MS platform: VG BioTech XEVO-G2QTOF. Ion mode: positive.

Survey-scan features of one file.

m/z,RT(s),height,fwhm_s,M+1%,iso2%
411.163,264,2.2e2,8,-,-
595.387,264,1.2e2,6,-,-
469.151,266,3.2e2,6,-,-
269.139,266,2.3e2,9,-,-
620.258,266,1.7e2,9,-,-
143.036,266,1.3e2,7,-,-
499.196,266,3.8e2,5,-,-
595.174,266,1.9e2,8,-,-
112.018,266,1.5e2,10,-,-
480.118,268,3.6e2,6,-,-
233.113,268,2.3e2,3,-,-
171.994,268,1.9e2,13,-,-
565.207,269,3.8e2,5,-,-
835.296,269,3.5e2,9,-,-
130.968,269,2.5e2,5,-,-
169.978,269,2.3e2,15,-,-
186.952,269,1.7e2,5,-,-
822.308,269,1.7e2,3,-,-
188.955,269,1.3e2,12,-,-
355.098,270,1.3e2,8,-,-
588.253,270,4.2e2,4,-,-
417.262,270,2.2e2,9,-,-
588.282,270,2.1e2,9,-,-
141.093,270,1.6e2,10,-,-
393.190,271,3.2e2,7,-,-
211.159,271,2.8e2,8,-,-
130.012,271,2.0e2,11,-,-
778.276,271,1.8e2,7,-,-
148.059,271,1.2e2,8,-,-
636.261,274,2.9e2,8,-,-
184.985,274,2.1e2,8,-,-
309.207,274,1.2e2,8,-,-
678.247,275,3.6e2,3,-,-
182.987,275,2.3e2,8,-,-
193.156,275,1.6e2,7,-,-
128.948,275,1.2e2,7,-,-
163.035,276,3.8e2,3,-,-
149.933,276,1.2e2,4,-,-
466.129,276,2.3e2,6,-,-
253.142,276,2.2e2,2,-,-
608.290,276,2.1e2,3,-,-
154.991,276,1.8e2,8,-,-
235.134,276,1.8e2,4,-,-
745.223,276,1.6e2,2,-,-
287.058,277,3.3e2,3,-,-
186.960,277,1.8e2,2,-,-
215.106,277,1.4e2,7,-,-
181.122,277,1.8e2,4,-,-
646.274,277,1.7e2,7,-,-
294.636,277,1.7e2,4,-,-
625.179,277,1.5e2,3,-,-
102.013,277,1.9e2,2,-,-
563.186,277,1.6e2,6,-,-
145.049,277,1.5e2,8,-,-
625.160,278,4.0e2,6,-,-
303.084,278,3.0e2,3,-,-
163.112,278,1.5e2,4,-,-
853.305,278,1.3e2,3,-,-
469.152,278,3.3e2,6,-,-
527.190,278,2.2e2,4,-,-
197.119,278,1.7e2,5,-,-
611.143,278,1.5e2,3,-,-
119.090,278,2.6e2,3,-,-
629.152,278,2.2e2,5,-,-
205.124,278,2.1e2,5,-,-
777.247,278,2.0e2,5,-,-
565.213,278,1.6e2,4,-,-
588.262,279,4.7e2,3,24,-
631.199,279,4.6e2,4,-,-
423.111,279,4.1e2,6,-,-
563.209,279,2.2e2,7,-,-
110.016,279,1.9e2,6,-,-
402.178,279,1.6e2,5,-,-
448.222,279,1.4e2,6,-,-
119.084,279,4.0e2,4,-,-
89.507,279,1.8e2,4,-,-
251.126,280,3.2e2,6,-,-
175.145,280,3.0e2,3,-,-
777.263,280,2.7e2,5,52,-
565.119,280,2.5e2,4,-,-
199.992,280,1.5e2,5,-,-
303.045,280,1.2e2,9,-,-
606.273,282,4.6e2,5,-,-
130.967,282,3.6e2,5,-,-
128.951,282,2.4e2,10,-,-
90.506,282,1.8e2,4,-,-
236.139,282,1.7e2,6,-,-
608.280,282,1.4e2,4,-,-
183.137,282,1.3e2,5,-,-
765.308,282,1.2e2,5,-,-
173.152,282,3.9e2,4,-,-
590.275,282,3.7e2,5,-,-
169.977,282,3.2e2,6,-,-
536.215,282,1.4e2,5,-,-
303.053,283,1.8e2,2,-,-
125.096,283,1.5e2,10,-,-
175.150,283,3.0e2,5,-,-
563.199,283,2.1e2,4,-,-
626.157,283,1.6e2,2,-,-
193.160,283,1.5e2,2,-,-
285.629,283,1.5e2,2,-,-
834.264,283,3.0e2,2,46,-
99.079,283,2.3e2,8,-,-
636.214,283,1.2e2,5,-,-
133.101,284,3.7e2,4,-,-
527.175,284,3.3e2,2,-,-
664.216,284,2.8e2,4,-,-
355.104,284,2.7e2,16,-,-
625.149,284,2.3e2,7,-,-
112.017,284,1.9e2,9,-,-
427.226,284,1.5e2,2,-,-
141.958,284,1.3e2,8,-,-
633.215,284,3.6e2,5,-,-
463.115,284,2.2e2,1,-,-
130.012,284,1.3e2,2,-,-
877.771,284,2.6e2,2,-,-
609.179,284,1.7e2,6,-,-
143.035,284,1.3e2,2,-,-
692.233,285,3.4e2,2,-,-
193.121,285,2.0e2,3,-,-
546.210,285,1.7e2,3,-,-
110.020,285,4.2e2,1,-,-
621.255,285,2.7e2,3,-,-
627.155,285,1.5e2,2,-,-
197.117,285,1.4e2,3,-,-
192.147,285,1.2e2,4,-,-
439.185,285,2.7e2,2,-,-
588.253,285,2.5e2,7,-,-
606.273,285,1.8e2,7,-,-
499.240,285,1.4e2,3,-,-
277.113,285,1.3e2,3,-,-
611.176,285,3.1e2,4,-,-
609.163,285,2.8e2,3,-,-
450.102,285,2.1e2,1,-,-
566.203,285,2.0e2,2,-,-
593.164,285,1.8e2,5,-,-
190.954,285,1.5e2,1,-,-
109.101,285,1.2e2,3,-,-
211.123,286,4.4e2,4,34,-
509.181,286,4.1e2,7,24,-
427.159,286,2.4e2,2,-,-
355.098,286,2.3e2,2,-,-
634.251,286,2.2e2,5,-,-
566.222,286,2.2e2,4,-,-
570.251,287,3.2e2,6,25,-
635.223,287,2.4e2,4,-,-
186.955,287,2.2e2,11,-,-
510.172,287,1.9e2,7,-,-
499.223,287,1.6e2,5,-,-
184.983,287,1.3e2,6,-,-
560.399,287,3.5e2,6,-,-
1104.400,287,1.9e2,4,-,-
1295.444,287,1.6e2,5,-,-
1174.402,287,1.3e2,2,-,-
182.982,287,1.2e2,11,-,-
433.106,288,4.4e2,5,-,-
969.415,288,2.5e2,4,-,-
545.195,288,1.9e2,2,-,-
661.257,288,4.8e2,4,-,-
588.265,288,3.3e2,7,-,-
143.039,288,3.2e2,7,-,-
112.017,288,2.4e2,5,-,-
777.243,288,2.2e2,6,-,-
877.569,288,2.2e2,7,-,-
663.277,288,2.2e2,6,-,-
153.126,288,2.0e2,5,-,-
433.124,289,2.5e2,6,-,-
648.288,291,2.2e2,4,-,-
163.060,291,1.5e2,5,-,-
592.277,291,1.2e2,5,-,-
544.267,291,2.5e2,2,-,-
128.948,291,1.9e2,6,-,-
837.314,291,1.2e2,5,-,-
571.269,292,2.8e2,7,-,-
571.256,292,2.6e2,6,-,-
169.978,292,2.3e2,7,-,-
581.207,292,2.0e2,5,-,-
199.983,292,1.8e2,4,-,-
90.506,292,1.3e2,4,-,-
839.338,293,1.7e2,3,-,-
570.236,293,1.5e2,5,-,-
505.213,293,3.6e2,3,-,-
323.151,293,1.6e2,2,-,-
509.193,293,1.4e2,2,-,-
571.242,293,1.3e2,3,-,-
173.154,293,2.8e2,4,-,-
130.009,293,2.6e2,3,-,-
627.183,293,2.2e2,2,-,-
835.270,293,1.7e2,4,-,-
554.237,293,1.3e2,5,-,-
602.248,294,3.5e2,4,-,-
632.201,294,1.6e2,6,-,-
969.378,294,1.6e2,4,-,-
232.108,294,1.2e2,3,-,-
501.211,294,3.8e2,4,-,-
528.193,294,2.4e2,4,-,-
305.242,294,1.8e2,3,-,-
303.053,294,1.7e2,4,-,-
450.114,294,1.7e2,6,-,-
502.221,294,1.6e2,4,-,-
645.287,294,1.4e2,5,-,-
163.109,294,1.3e2,3,-,-
207.066,295,4.5e2,4,-,-
969.404,295,2.3e2,4,76,-
184.985,295,2.0e2,3,-,-
807.348,295,1.8e2,5,-,-
463.123,295,1.7e2,7,-,-
771.210,295,1.7e2,3,-,-
323.158,295,1.5e2,3,-,-
305.253,295,1.4e2,4,-,-
502.267,295,3.5e2,3,-,-
495.170,295,3.1e2,3,-,-
527.204,296,2.5e2,3,-,-
192.151,296,2.2e2,4,-,-
440.248,296,1.6e2,4,-,-
689.247,296,1.5e2,2,-,-
133.101,296,4.6e2,3,-,-
498.249,296,2.4e2,5,-,-
339.254,296,2.1e2,4,-,-
225.150,296,1.7e2,7,-,-
422.201,296,1.4e2,3,-,-
645.303,296,1.3e2,4,-,-
421.189,297,3.9e2,6,-,-
629.187,297,3.4e2,4,-,-
127.042,297,2.1e2,4,-,-
157.122,297,1.9e2,4,-,-
519.188,297,2.1e2,5,-,-
182.985,297,1.9e2,5,-,-
231.051,297,1.4e2,3,-,-
630.209,298,3.3e2,3,32,-
130.006,298,2.7e2,3,-,-
581.213,298,2.3e2,6,-,-
143.041,298,1.6e2,5,-,-
623.270,298,1.4e2,3,-,-
604.255,299,1.6e2,15,-,-
171.993,300,1.8e2,16,-,-
839.326,300,2.3e2,5,-,-
563.200,300,2.4e2,8,-,-
169.977,300,2.0e2,23,-,-
577.177,300,1.8e2,4,-,-
130.969,300,2.2e2,5,-,-
628.188,300,2.0e2,4,-,-
130.008,300,2.0e2,16,-,-
199.989,300,1.3e2,2,-,-
224.166,301,1.5e2,5,-,-
566.190,301,1.2e2,4,-,-
533.197,301,1.9e2,6,-,-
595.177,301,1.6e2,9,-,-
591.163,302,1.4e2,4,-,-
123.119,302,1.2e2,3,-,-
195.141,302,1.2e2,5,-,-
1252.319,303,2.2e2,4,-,-
225.147,303,1.8e2,16,-,-
611.153,303,1.6e2,4,-,-
666.188,303,4.5e2,7,-,-
581.209,303,2.8e2,6,-,-
604.269,303,2.7e2,7,-,-
761.126,303,2.7e2,9,-,-
355.100,303,2.3e2,8,-,-
249.149,303,2.1e2,7,-,-
147.929,303,1.6e2,10,-,-
188.957,303,1.4e2,15,-,-
763.136,304,4.2e2,12,-,-
307.264,304,2.3e2,10,-,-
441.299,304,1.6e2,7,-,-
199.132,304,1.2e2,5,-,-
569.226,305,2.3e2,6,-,-
604.243,305,1.8e2,10,-,-
190.958,305,1.4e2,19,-,-
137.060,305,1.2e2,11,-,-
147.116,305,1.2e2,20,-,-
1133.334,308,2.4e2,8,-,-
677.392,308,1.7e2,11,-,-
467.242,308,1.3e2,13,-,-
158.968,308,1.2e2,13,-,-
482.200,309,4.8e2,13,-,-
483.193,309,3.7e2,7,-,-
650.188,309,3.0e2,9,-,-
550.205,309,2.9e2,8,-,-
515.225,309,1.4e2,13,-,-
663.112,311,3.8e2,12,-,-
473.159,311,1.4e2,13,-,-
623.136,313,1.7e2,12,-,-
1117.323,315,2.8e2,10,-,-
576.295,315,2.2e2,10,-,-
171.148,315,1.4e2,19,-,-
193.121,315,1.3e2,27,-,-
449.197,317,3.7e2,11,-,-
307.260,317,1.7e2,12,-,-
747.127,318,2.5e2,7,-,-
211.132,318,1.5e2,17,-,-
1219.302,319,3.4e2,5,-,-
819.283,319,1.8e2,12,-,-
125.060,319,1.5e2,11,-,-
634.300,319,1.4e2,10,-,-
130.963,319,1.2e2,12,-,-
169.122,319,1.2e2,15,-,-
454.268,320,3.5e2,5,-,-
627.189,320,1.8e2,9,-,-
621.176,323,2.2e2,6,-,-
465.228,323,2.1e2,6,-,-
437.233,323,1.2e2,8,-,-
158.961,324,4.6e2,7,-,-
169.086,324,3.9e2,8,-,-
613.199,324,2.6e2,5,-,-
435.253,324,1.6e2,8,-,-
629.265,324,1.3e2,6,-,-
287.053,324,3.5e2,5,-,-
155.101,324,1.9e2,10,-,-
167.144,324,1.8e2,10,-,-
225.152,324,1.6e2,23,-,-
632.281,324,1.3e2,11,-,-
497.212,325,2.0e2,4,-,-
504.223,325,1.2e2,4,-,-
583.236,325,2.9e2,3,-,-
155.108,325,2.5e2,12,-,-
495.212,325,2.5e2,6,-,-
678.256,325,1.5e2,3,-,-
513.196,325,1.5e2,4,-,-
128.951,325,1.5e2,4,-,-
549.218,326,2.1e2,11,-,-
641.178,326,2.0e2,3,-,-
503.228,326,1.7e2,11,-,-
611.172,326,1.5e2,8,-,-
581.184,326,1.5e2,8,-,-
503.212,328,4.8e2,13,-,-
1053.363,328,4.3e2,9,-,-
628.157,328,3.9e2,8,-,-
1133.339,328,2.9e2,7,-,-
1035.356,328,2.2e2,9,-,-
209.159,328,1.5e2,12,-,-
1155.358,328,1.3e2,7,-,-
1071.401,330,4.1e2,8,33,-
1071.370,330,4.0e2,7,48,-
763.137,330,3.9e2,14,-,-
761.126,330,1.9e2,11,-,-
211.134,330,1.5e2,14,-,-
1135.360,330,1.5e2,7,-,-
119.086,330,1.4e2,12,-,-
1251.290,332,3.2e2,9,-,-
527.132,332,2.2e2,8,-,-
211.166,332,1.6e2,8,-,-
265.179,332,1.5e2,12,-,-
526.277,334,2.7e2,6,-,-
765.121,334,2.0e2,11,-,-
587.230,334,1.9e2,9,-,-
481.222,335,4.2e2,6,-,-
761.141,335,2.2e2,13,-,-
737.109,335,1.5e2,6,-,-
672.210,336,1.3e2,6,-,-
449.103,337,3.5e2,12,-,-
125.096,337,1.9e2,12,-,-
139.111,338,2.5e2,4,-,-
648.172,339,1.7e2,4,-,-
580.178,339,1.7e2,6,-,-
143.042,339,1.5e2,10,-,-
567.233,339,2.2e2,8,-,-
967.626,339,2.1e2,5,-,-
513.225,339,1.8e2,1,-,-
143.036,339,1.2e2,6,-,-
1289.825,340,3.3e2,4,-,-
609.163,340,2.4e2,4,-,-
188.958,340,2.0e2,6,-,-
648.195,340,1.6e2,3,-,-
128.950,340,1.6e2,15,-,-
647.268,340,2.6e2,5,-,-
343.287,340,2.6e2,5,-,-
1290.161,340,2.2e2,5,124,-
361.091,340,2.0e2,3,-,-
590.288,340,1.5e2,4,-,-
646.275,341,3.0e2,4,-,-
307.270,341,2.4e2,4,-,-
307.255,341,2.0e2,3,-,-
589.139,341,1.9e2,3,-,-
493.181,341,1.6e2,5,-,-
169.974,341,1.5e2,5,-,-
239.166,341,1.5e2,8,-,-
492.169,341,3.7e2,5,-,-
459.164,341,3.6e2,5,-,-
539.205,341,2.2e2,2,-,-
110.018,342,3.9e2,7,-,-
130.008,342,2.9e2,6,-,-
157.119,342,2.0e2,3,-,-
1289.162,342,1.3e2,3,-,-
158.001,342,4.0e2,5,-,-
99.081,342,1.8e2,4,-,-
572.250,342,1.5e2,3,-,-
553.238,342,1.2e2,8,-,-
169.087,343,2.9e2,13,-,-
481.185,343,2.9e2,6,-,-
112.017,343,2.7e2,12,-,-
209.153,343,1.8e2,14,-,-
596.193,343,1.5e2,3,-,-
550.231,343,1.5e2,4,-,-
463.179,344,2.9e2,3,-,-
153.124,344,1.9e2,13,-,-
184.984,344,1.8e2,8,-,-
567.161,344,1.6e2,4,-,-
550.209,344,1.5e2,7,-,-
225.150,344,1.4e2,7,-,-
